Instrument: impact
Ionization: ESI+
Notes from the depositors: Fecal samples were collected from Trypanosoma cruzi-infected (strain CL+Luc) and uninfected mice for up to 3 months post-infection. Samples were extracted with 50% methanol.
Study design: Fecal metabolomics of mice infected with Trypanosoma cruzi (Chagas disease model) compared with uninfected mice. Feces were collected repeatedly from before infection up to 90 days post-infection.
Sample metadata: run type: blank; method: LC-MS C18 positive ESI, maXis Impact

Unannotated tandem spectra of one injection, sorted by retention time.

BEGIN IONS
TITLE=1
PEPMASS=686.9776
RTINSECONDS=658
99.085 65
115.079 63
117.096 82
175.138 65
233.180 62
380.250 73
409.275 70
438.289 76
467.310 100
467.811 79
496.333 63
621.418 79
667.442 67
670.453 83
END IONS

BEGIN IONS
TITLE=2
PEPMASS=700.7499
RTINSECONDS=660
99.085 15
115.078 15
117.094 20
144.082 14
157.126 15
226.956 58
233.177 19
409.267 20
496.334 15
554.373 15
681.213 16
698.454 88
698.961 100
699.226 33
END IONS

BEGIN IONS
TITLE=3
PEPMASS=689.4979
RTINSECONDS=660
216.926 14
409.267 14
431.283 16
438.294 20
453.295 17
467.809 13
496.328 15
686.122 34
686.453 66
686.799 100
687.139 75
687.472 51
687.806 20
687.973 63
END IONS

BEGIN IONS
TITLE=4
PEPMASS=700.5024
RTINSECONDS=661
117.093 22
158.966 16
186.126 15
226.954 74
389.252 14
431.282 15
438.287 14
447.292 17
467.308 16
525.356 21
583.390 18
681.458 15
698.451 100
698.959 88
END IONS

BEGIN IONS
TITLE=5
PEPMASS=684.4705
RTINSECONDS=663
87.049 20
117.095 10
175.138 12
200.124 8
226.952 8
233.180 7
438.291 9
680.964 50
681.212 77
681.466 100
681.718 43
681.966 35
682.221 12
682.475 8
END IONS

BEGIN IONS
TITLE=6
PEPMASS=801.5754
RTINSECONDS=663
117.095 66
175.138 57
186.128 71
226.956 62
233.178 60
409.271 77
438.291 83
447.292 79
467.312 100
496.337 69
505.340 59
525.354 67
554.377 70
737.500 58
END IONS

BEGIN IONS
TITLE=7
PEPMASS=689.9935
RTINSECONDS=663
117.094 12
226.955 18
467.308 13
496.331 12
686.119 12
686.453 85
686.797 100
687.136 93
687.472 55
687.806 23
687.970 37
688.136 17
688.219 54
688.472 58
END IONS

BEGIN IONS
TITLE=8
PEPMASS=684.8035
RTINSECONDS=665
87.049 42
117.096 19
157.125 12
203.130 15
215.150 12
233.179 16
389.255 18
670.780 14
680.965 17
681.214 96
681.466 100
681.717 74
681.969 34
682.208 15
END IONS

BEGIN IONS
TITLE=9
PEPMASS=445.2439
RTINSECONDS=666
158.963 6
175.039 8
176.070 10
341.201 10
399.242 18
443.268 7
443.341 27
445.245 100
END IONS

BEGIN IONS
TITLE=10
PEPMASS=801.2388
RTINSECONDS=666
117.097 67
226.953 73
409.271 84
438.291 66
438.789 55
467.314 83
496.328 100
505.337 48
525.356 75
525.851 53
563.381 60
621.427 59
679.464 50
795.545 68
END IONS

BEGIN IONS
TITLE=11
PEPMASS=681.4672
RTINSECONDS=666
87.049 30
117.094 24
175.136 14
226.953 12
380.249 15
460.308 12
467.315 13
496.332 13
554.372 15
583.396 14
677.961 16
678.418 31
679.457 20
681.465 100
END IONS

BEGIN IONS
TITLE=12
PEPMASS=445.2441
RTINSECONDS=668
90.982 6
175.038 12
176.072 6
262.875 5
341.198 10
399.236 22
400.244 5
443.336 32
445.242 100
END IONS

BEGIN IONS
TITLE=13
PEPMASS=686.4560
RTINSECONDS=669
87.049 26
117.095 12
175.138 9
233.177 8
313.202 8
409.270 7
438.287 6
447.298 7
467.308 6
496.331 7
563.376 6
671.121 7
679.467 7
686.453 100
END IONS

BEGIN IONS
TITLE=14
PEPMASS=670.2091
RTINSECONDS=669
87.050 9
117.094 11
226.954 28
447.294 9
504.324 10
666.460 20
666.709 38
666.779 15
666.961 27
667.097 22
667.209 15
667.444 14
667.786 19
670.208 100
END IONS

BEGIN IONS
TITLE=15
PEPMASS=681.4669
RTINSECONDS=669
87.049 31
117.097 15
175.136 13
395.259 11
438.286 15
447.297 20
467.311 22
525.351 15
554.376 16
621.420 12
677.961 14
678.417 17
679.463 23
681.464 100
END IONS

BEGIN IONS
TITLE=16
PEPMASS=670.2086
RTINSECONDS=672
87.049 13
226.955 17
409.270 13
496.337 11
562.370 8
583.398 7
666.462 24
666.705 29
666.768 16
666.960 35
667.111 17
667.209 12
667.448 24
670.209 100
END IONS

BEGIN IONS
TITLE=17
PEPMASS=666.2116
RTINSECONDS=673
158.968 18
226.954 38
380.252 19
409.272 18
438.291 15
467.308 25
467.817 17
496.329 21
525.358 16
554.374 19
583.392 15
621.419 15
641.445 15
666.209 100
END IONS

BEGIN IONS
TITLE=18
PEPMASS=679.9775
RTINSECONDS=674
216.929 12
380.255 15
409.270 13
496.331 16
497.324 21
525.352 17
676.966 77
677.215 100
677.414 77
677.466 81
677.719 47
677.969 18
678.219 14
678.412 45
END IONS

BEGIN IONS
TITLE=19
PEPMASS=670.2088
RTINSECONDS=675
87.047 11
117.096 12
158.969 11
226.953 16
409.266 11
467.306 10
496.335 12
666.459 25
666.713 29
666.963 29
667.114 21
667.451 22
667.776 11
670.209 100
END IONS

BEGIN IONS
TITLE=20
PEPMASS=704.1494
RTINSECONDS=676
87.048 62
117.095 16
157.129 16
158.969 33
200.127 17
203.130 24
226.955 100
233.179 26
380.250 18
438.289 16
496.331 22
525.349 30
690.134 22
702.476 31
END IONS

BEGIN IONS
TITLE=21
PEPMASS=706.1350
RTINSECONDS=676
87.049 27
175.136 11
203.132 10
226.955 27
233.178 10
525.348 9
690.134 9
702.729 13
702.973 36
703.234 36
703.478 57
703.723 19
704.478 10
706.138 100
END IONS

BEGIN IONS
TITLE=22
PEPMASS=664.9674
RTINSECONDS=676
87.048 53
158.967 49
186.128 42
226.955 100
380.246 46
409.269 56
438.294 46
438.795 43
467.311 41
496.333 59
496.831 45
525.352 74
554.369 42
583.395 43
END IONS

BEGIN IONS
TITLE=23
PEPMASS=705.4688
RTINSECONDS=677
81.035 8
87.048 32
117.094 14
158.967 9
226.955 29
475.289 7
583.403 8
702.480 10
702.725 15
702.977 42
703.225 44
703.470 27
703.731 11
705.464 100
END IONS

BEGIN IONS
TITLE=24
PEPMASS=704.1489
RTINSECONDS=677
87.048 66
117.095 19
157.124 14
158.967 22
175.135 21
203.129 17
226.955 100
233.179 18
447.296 13
467.314 16
496.329 17
612.405 15
679.457 14
702.482 56
END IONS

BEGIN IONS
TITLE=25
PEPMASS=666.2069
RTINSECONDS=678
87.048 13
158.967 16
226.954 34
380.248 12
389.250 12
409.270 12
438.289 20
447.290 18
467.305 16
496.329 20
525.353 20
554.376 14
583.391 13
666.206 100
END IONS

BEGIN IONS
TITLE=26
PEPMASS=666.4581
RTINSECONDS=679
99.085 11
158.967 15
226.955 22
351.230 11
380.250 10
389.253 10
409.270 17
438.296 14
467.312 15
496.337 17
525.356 17
554.876 13
583.397 14
666.460 100
END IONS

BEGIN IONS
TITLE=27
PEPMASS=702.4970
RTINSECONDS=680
81.036 30
87.049 100
117.095 67
158.969 35
175.136 48
226.955 89
362.936 36
389.255 41
447.296 37
496.335 33
554.382 37
698.952 66
699.457 48
702.487 30
END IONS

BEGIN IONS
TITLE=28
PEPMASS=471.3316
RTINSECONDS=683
135.006 5
158.967 4
471.332 100
END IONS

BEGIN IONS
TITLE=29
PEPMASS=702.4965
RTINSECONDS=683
87.047 42
99.084 19
117.094 43
158.970 25
175.139 27
186.127 24
203.131 22
226.954 100
409.271 20
438.296 21
525.350 19
698.952 55
699.464 46
700.469 20
END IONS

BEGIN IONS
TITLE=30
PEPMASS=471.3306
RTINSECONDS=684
471.332 100
END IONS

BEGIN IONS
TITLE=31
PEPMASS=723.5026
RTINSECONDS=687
81.037 39
87.049 100
115.079 34
117.095 53
157.126 33
175.138 52
200.127 46
226.956 98
621.427 39
706.735 47
706.977 44
707.225 33
709.477 36
721.006 43
END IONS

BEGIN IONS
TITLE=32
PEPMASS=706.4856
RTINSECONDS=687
117.096 17
175.136 9
226.956 31
438.291 8
475.300 9
525.346 9
702.723 12
702.982 16
703.230 33
703.482 19
703.739 8
704.476 24
704.972 15
706.483 100
END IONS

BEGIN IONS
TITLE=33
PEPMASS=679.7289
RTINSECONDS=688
226.956 14
409.270 19
505.343 13
525.354 11
583.391 12
612.421 17
670.463 13
676.451 10
676.962 54
677.209 96
677.413 85
677.461 100
677.712 55
677.977 20
END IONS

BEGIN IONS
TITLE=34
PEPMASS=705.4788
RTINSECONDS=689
87.049 34
158.967 21
175.134 16
226.956 100
233.177 16
389.249 17
438.287 16
679.459 16
702.479 49
702.732 68
702.985 57
703.231 79
703.485 45
703.734 25
END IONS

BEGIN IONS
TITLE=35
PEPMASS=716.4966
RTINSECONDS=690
117.094 15
158.969 11
175.135 15
409.283 11
430.282 11
525.852 11
554.381 11
713.482 72
713.737 100
713.991 88
714.240 59
714.494 32
714.731 13
716.495 15
END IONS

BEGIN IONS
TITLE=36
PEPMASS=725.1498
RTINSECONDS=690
81.037 8
87.048 25
115.079 7
117.095 9
175.134 7
200.125 6
203.131 10
226.955 7
496.327 6
533.329 6
649.424 6
706.478 7
706.991 6
725.148 100
END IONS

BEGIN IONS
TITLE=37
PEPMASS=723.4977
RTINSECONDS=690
81.035 23
87.049 100
117.095 45
175.137 31
200.126 25
203.131 47
226.955 32
313.200 23
417.246 28
438.290 22
467.318 21
526.351 21
670.448 21
706.728 22
END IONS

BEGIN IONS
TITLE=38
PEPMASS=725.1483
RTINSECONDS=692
87.049 17
117.095 13
175.139 6
203.132 6
226.956 8
467.319 6
475.286 6
525.350 8
554.375 6
583.395 7
706.485 9
706.730 9
706.983 7
725.150 100
END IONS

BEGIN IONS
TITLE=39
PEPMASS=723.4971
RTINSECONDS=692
87.049 100
117.095 54
175.139 44
203.131 50
216.927 36
226.957 68
261.173 49
319.216 35
409.272 35
706.494 40
709.482 42
709.820 49
721.000 35
721.483 46
END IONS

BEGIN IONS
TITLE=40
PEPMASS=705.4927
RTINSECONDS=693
87.049 20
90.981 16
117.094 26
158.968 26
226.954 100
380.250 17
447.293 16
467.312 23
525.858 16
702.481 55
702.733 86
702.984 90
703.231 70
703.480 41
END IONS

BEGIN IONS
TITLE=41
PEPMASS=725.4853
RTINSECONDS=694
87.049 34
117.094 8
200.124 8
203.131 10
216.928 8
226.957 13
229.145 7
417.249 11
649.431 7
706.482 8
706.734 9
706.982 10
707.237 7
725.487 100
END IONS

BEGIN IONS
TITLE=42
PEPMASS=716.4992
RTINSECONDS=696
99.085 19
216.930 12
226.953 24
438.293 17
467.310 28
505.331 13
547.368 13
695.973 12
702.990 16
713.489 85
713.741 91
713.993 100
714.241 63
714.483 35
END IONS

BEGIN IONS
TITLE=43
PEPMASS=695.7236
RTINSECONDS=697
158.967 11
226.955 30
380.247 9
438.285 9
467.308 11
496.331 11
505.334 10
525.858 10
554.377 14
679.459 9
692.221 19
692.472 15
692.727 13
695.730 100
END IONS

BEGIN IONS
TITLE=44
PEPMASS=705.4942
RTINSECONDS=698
87.050 13
117.095 14
158.969 30
175.137 15
226.956 82
371.243 11
389.254 11
576.390 12
583.906 11
702.483 66
702.731 100
702.980 87
703.233 78
703.485 32
END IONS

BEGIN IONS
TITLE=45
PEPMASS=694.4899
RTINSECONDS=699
117.096 25
158.968 37
216.930 25
226.956 44
525.368 28
612.424 23
679.460 37
691.477 100
691.720 82
691.981 96
692.222 64
692.474 43
692.718 28
692.971 39
END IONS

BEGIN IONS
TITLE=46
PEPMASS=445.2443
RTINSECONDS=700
90.981 10
172.039 5
176.068 9
341.193 6
378.074 5
399.235 27
400.243 6
443.306 13
443.334 24
445.243 100
END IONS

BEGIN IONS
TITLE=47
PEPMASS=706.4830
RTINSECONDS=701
87.049 13
99.085 14
115.080 12
158.967 17
226.954 56
409.772 12
702.731 21
702.985 61
703.241 33
703.480 18
704.478 16
704.834 12
704.983 17
706.479 100
END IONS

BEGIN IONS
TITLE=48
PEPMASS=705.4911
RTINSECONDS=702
87.049 12
99.085 13
115.078 13
157.127 13
158.968 28
226.956 100
519.339 13
702.484 65
702.730 77
702.987 65
703.231 42
703.489 23
703.735 14
703.980 14
END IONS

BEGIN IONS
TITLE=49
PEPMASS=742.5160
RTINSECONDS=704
81.034 28
87.050 79
117.096 31
175.138 21
200.126 22
203.131 51
452.296 23
728.824 23
739.016 63
739.258 98
739.500 100
739.758 65
740.009 20
740.265 29
END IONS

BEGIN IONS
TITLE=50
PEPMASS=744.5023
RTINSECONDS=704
87.049 19
158.969 5
175.139 5
200.127 7
203.131 13
226.956 8
447.297 6
707.476 6
729.174 6
729.498 5
741.490 6
742.500 6
742.771 6
744.499 100
END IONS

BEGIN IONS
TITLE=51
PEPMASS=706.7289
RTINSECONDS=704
117.094 11
158.968 9
226.955 19
233.175 9
409.270 11
417.266 11
525.359 18
664.435 9
702.982 15
703.232 30
703.480 15
704.465 23
704.977 15
706.730 100
END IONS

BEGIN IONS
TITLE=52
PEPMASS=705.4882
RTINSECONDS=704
158.968 14
226.953 100
362.931 12
438.284 10
447.298 9
489.329 9
525.355 16
583.900 11
669.433 10
702.480 48
702.734 94
702.982 71
703.230 46
703.482 24
END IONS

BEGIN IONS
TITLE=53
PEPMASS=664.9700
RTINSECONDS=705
90.982 32
158.967 50
226.954 100
380.249 27
438.288 21
447.300 21
467.308 29
496.332 36
525.354 36
554.374 24
554.880 26
583.382 26
583.900 24
612.413 23
END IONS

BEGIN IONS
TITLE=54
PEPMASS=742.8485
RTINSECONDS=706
87.048 70
117.094 28
158.967 24
200.120 29
203.132 27
417.250 29
563.378 27
725.483 29
728.836 24
729.493 24
739.262 43
739.503 100
739.754 82
740.007 43
END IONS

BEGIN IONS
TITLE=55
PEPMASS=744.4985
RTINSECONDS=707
87.049 24
117.096 6
157.130 4
175.141 5
200.125 7
203.131 7
261.175 5
438.287 4
487.335 4
706.737 4
725.499 5
741.487 7
742.487 4
744.500 100
END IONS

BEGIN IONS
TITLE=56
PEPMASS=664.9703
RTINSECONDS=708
90.981 36
158.967 60
226.955 100
409.270 30
438.284 29
496.832 31
525.356 31
554.379 41
583.400 42
661.449 52
661.793 38
662.129 38
662.454 35
662.704 31
END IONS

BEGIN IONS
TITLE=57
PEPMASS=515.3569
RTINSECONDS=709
158.969 8
175.038 11
176.069 14
312.052 5
381.005 4
515.356 100
END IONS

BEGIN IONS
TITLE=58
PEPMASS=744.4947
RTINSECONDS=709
81.037 6
87.049 24
99.086 5
200.127 6
203.133 11
226.952 9
261.173 7
394.248 5
417.248 6
475.293 7
725.489 5
742.501 10
742.774 7
744.496 100
END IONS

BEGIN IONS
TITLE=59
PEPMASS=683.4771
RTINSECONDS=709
186.129 9
226.955 15
380.248 10
445.275 9
496.328 12
583.901 10
680.471 66
680.640 10
680.720 100
680.821 10
680.971 83
681.221 45
681.479 18
681.726 12
END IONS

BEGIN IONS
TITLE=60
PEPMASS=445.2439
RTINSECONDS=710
158.969 13
172.039 5
175.039 8
176.073 7
341.194 6
378.076 5
399.240 26
400.209 5
400.236 11
443.335 27
445.244 100
END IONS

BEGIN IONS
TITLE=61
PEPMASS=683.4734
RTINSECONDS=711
158.967 14
226.957 13
371.244 14
409.267 13
463.292 14
554.377 14
621.422 15
665.955 15
680.471 87
680.715 96
680.969 100
681.221 86
681.463 31
681.719 18
END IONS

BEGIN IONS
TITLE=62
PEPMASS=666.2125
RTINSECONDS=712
87.049 16
158.969 17
226.955 36
409.270 12
467.312 8
525.349 9
554.369 9
554.872 8
555.380 8
583.391 9
583.889 7
612.417 15
662.953 9
666.210 100
END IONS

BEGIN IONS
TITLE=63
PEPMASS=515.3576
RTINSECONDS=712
90.982 4
158.971 5
175.039 7
176.071 18
469.320 6
515.355 100
END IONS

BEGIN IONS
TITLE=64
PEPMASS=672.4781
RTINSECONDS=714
87.048 9
157.126 6
351.229 7
352.835 7
424.292 7
612.422 7
647.438 6
669.434 100
669.935 71
670.210 29
670.446 44
670.713 7
670.787 13
670.953 21
END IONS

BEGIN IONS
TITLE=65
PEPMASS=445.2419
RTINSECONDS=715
90.984 5
175.037 8
176.068 8
399.243 30
400.244 9
443.304 11
443.335 19
445.243 100
END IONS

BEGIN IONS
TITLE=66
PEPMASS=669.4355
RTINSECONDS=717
87.049 15
90.982 9
158.967 19
226.955 25
665.956 43
666.207 100
666.458 73
666.708 46
666.775 20
666.964 19
667.107 12
667.215 10
667.447 9
669.431 50
END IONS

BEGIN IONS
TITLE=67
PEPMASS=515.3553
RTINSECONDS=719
158.968 8
175.035 8
176.067 7
226.957 5
469.322 7
513.375 4
515.356 100
END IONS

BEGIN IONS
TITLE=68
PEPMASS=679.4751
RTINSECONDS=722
99.087 10
409.781 13
438.285 11
467.316 14
496.335 11
525.358 16
554.375 22
554.873 10
583.898 11
675.949 10
676.463 16
676.950 10
677.211 9
677.407 100
END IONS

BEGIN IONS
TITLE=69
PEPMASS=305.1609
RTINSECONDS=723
91.058 5
212.244 11
303.139 5
305.162 100
END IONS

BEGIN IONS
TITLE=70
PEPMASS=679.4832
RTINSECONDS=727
117.096 12
226.956 10
389.245 10
438.285 23
467.313 15
467.808 12
496.331 14
525.354 21
525.853 11
554.871 13
583.394 16
621.422 13
675.962 11
677.414 100
END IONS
